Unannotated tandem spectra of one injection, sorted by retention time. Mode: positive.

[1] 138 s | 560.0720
strong (>30%): 217.0294
medium (5-30%): 231.0035 203.0191 344.0443 330.0702 218.0323 86.0542
weak (<5%): 140.0091 560.0710 185.0146

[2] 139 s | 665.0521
strong (>30%): 203.0193 229.0253 300.0351
medium (5-30%): 463.0359 435.0519 665.0521 136.0164 201.0409 86.0541 366.0208

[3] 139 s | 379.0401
strong (>30%): 157.0301 86.0545 185.0142 120.0119 227.0100
medium (5-30%): 327.0308 199.0250 216.9919 195.0334 87.0121

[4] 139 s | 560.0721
strong (>30%): 217.0295
medium (5-30%): 231.0035 203.0190 86.0546 344.0438 218.0311 560.0681 244.0295 199.0261
weak (<5%): 558.0917

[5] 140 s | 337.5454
strong (>30%): 244.0304 143.0561
medium (5-30%): 147.0131 233.0340 171.0415 261.0180 129.9929 136.0168 245.0337 227.0106

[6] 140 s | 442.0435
strong (>30%): 203.0193 86.0540 84.0028 116.0177 110.0213 244.9784 216.9933 102.0076 231.0033
medium (5-30%): 129.0451

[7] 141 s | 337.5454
strong (>30%): 244.0308 143.0565
medium (5-30%): 147.0130 171.0415 129.9929 233.0360 261.0203 227.0116 136.0162 245.0325

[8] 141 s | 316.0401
strong (>30%): 272.0262 229.0625
medium (5-30%): 112.0363 104.0034 183.0472 200.0677 86.0541 213.0000 273.0292 255.0079

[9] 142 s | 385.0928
strong (>30%): 215.0517 272.0518
medium (5-30%): 385.0927 216.0542 155.0157 127.0306 268.0586 86.0542
weak (<5%): 273.0543 169.0626

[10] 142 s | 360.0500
strong (>30%): 217.0455 245.0291 263.0334 360.0504
medium (5-30%): 120.0272 116.0183 247.0119 218.0481 246.0313 264.0348

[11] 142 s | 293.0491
strong (>30%): 86.0539 84.0027 129.9929 101.0235 226.0285 102.0083 197.0489 242.0514
medium (5-30%): 147.9968 118.0336

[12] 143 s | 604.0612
strong (>30%): 604.0612 489.0426
medium (5-30%): 136.0165 169.0627 227.0109 261.0188 233.0346 197.0479 360.0493 490.0452

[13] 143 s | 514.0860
strong (>30%): 514.0850 415.0548 155.0158
medium (5-30%): 197.0473 383.0399 284.0103 302.0493 169.0636 127.0316 159.0078

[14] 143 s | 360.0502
strong (>30%): 217.0453 229.0626 245.0303 360.0515 263.0339 116.0184
medium (5-30%): 120.0273 104.0039 247.0163 218.0509

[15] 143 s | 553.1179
strong (>30%): 244.0312 553.1177
medium (5-30%): 147.0136 211.0587 245.0303 183.0741 310.0893 343.0617 129.9928
weak (<5%): 169.0620

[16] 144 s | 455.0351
strong (>30%): 229.0262 209.0075 102.0076 181.0222 183.0378 338.0008
medium (5-30%): 84.0024 247.0290 409.0465 230.0273

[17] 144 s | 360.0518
strong (>30%): 229.0621 360.0529
medium (5-30%): 217.0451 104.0046 245.0297 229.0082 201.0218 230.0636 120.0272 116.0182

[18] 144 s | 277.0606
strong (>30%): 211.0589 129.9930 86.0543 84.0034 244.0318 183.0754 227.0106
medium (5-30%): 147.0138 169.0632 197.0476

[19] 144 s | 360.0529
strong (>30%): 229.0620 360.0534
medium (5-30%): 217.0456 104.0051 245.0315 230.0657 229.0084 201.0234 120.0272 263.0336

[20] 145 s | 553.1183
strong (>30%): 244.0311 553.1176
medium (5-30%): 245.0183 147.0132 211.0582 183.0727 129.9927 343.0626
weak (<5%): 310.0924 440.0769

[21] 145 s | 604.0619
strong (>30%): 604.0610 489.0439
medium (5-30%): 136.0172 169.0628 227.0104 261.0201 360.0508 197.0478 233.0345 490.0485

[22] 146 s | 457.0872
strong (>30%): 231.0773 181.0228 457.0871 209.0069 280.0546
medium (5-30%): 86.0547 199.0260 169.0625 328.0915 439.0819

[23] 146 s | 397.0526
strong (>30%): 229.0629 351.0644 266.0076 86.0543
medium (5-30%): 183.0749 84.0035 116.0194 230.0657 284.0867 397.0559

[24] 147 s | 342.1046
strong (>30%): 229.0628
medium (5-30%): 342.1049 86.0545 230.0655 211.0587 183.0739
weak (<5%): 132.0454 98.0151 231.0670 212.0618

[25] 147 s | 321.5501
strong (>30%): 143.0560 86.0542 226.0275
medium (5-30%): 118.0354 84.0035 171.0427 115.0339 101.0228 198.0421 144.0580

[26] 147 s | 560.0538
strong (>30%): 245.0154 560.0526
medium (5-30%): 169.0264 244.0309 141.0423 392.0290 316.0410 120.0267 246.0177 86.0548

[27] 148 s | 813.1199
strong (>30%): 813.1187 528.0971 183.0742 597.0922 217.0309 211.0590 312.0692
medium (5-30%): 318.0410 598.0956 529.0991

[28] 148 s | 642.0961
strong (>30%): 472.0563 473.0485
medium (5-30%): 226.0279 642.0945 525.0612 115.0351 355.0205 640.1142 86.0547 198.0433

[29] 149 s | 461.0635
strong (>30%): 229.0629
medium (5-30%): 205.0176 157.0314 230.0660
weak (<5%): 233.0023 101.0241 104.0048 360.0536 206.0208 183.0746

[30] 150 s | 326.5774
strong (>30%): 244.0316 185.0893
medium (5-30%): 86.0547 169.0633 147.0141 213.0738 197.0481 227.0114 310.0906 245.0340

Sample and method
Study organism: Homo sapiens
Mass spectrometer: maXis
Preparation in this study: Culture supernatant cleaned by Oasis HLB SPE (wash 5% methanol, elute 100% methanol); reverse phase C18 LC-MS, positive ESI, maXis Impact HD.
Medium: tryptic soy broth
Material: culture supernatant
Method: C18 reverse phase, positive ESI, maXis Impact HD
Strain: Enterococcus faecalis R712
Extract: SPE, 100% methanol elution
Setting: aerobic
Data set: HMP cultures full set
Accession: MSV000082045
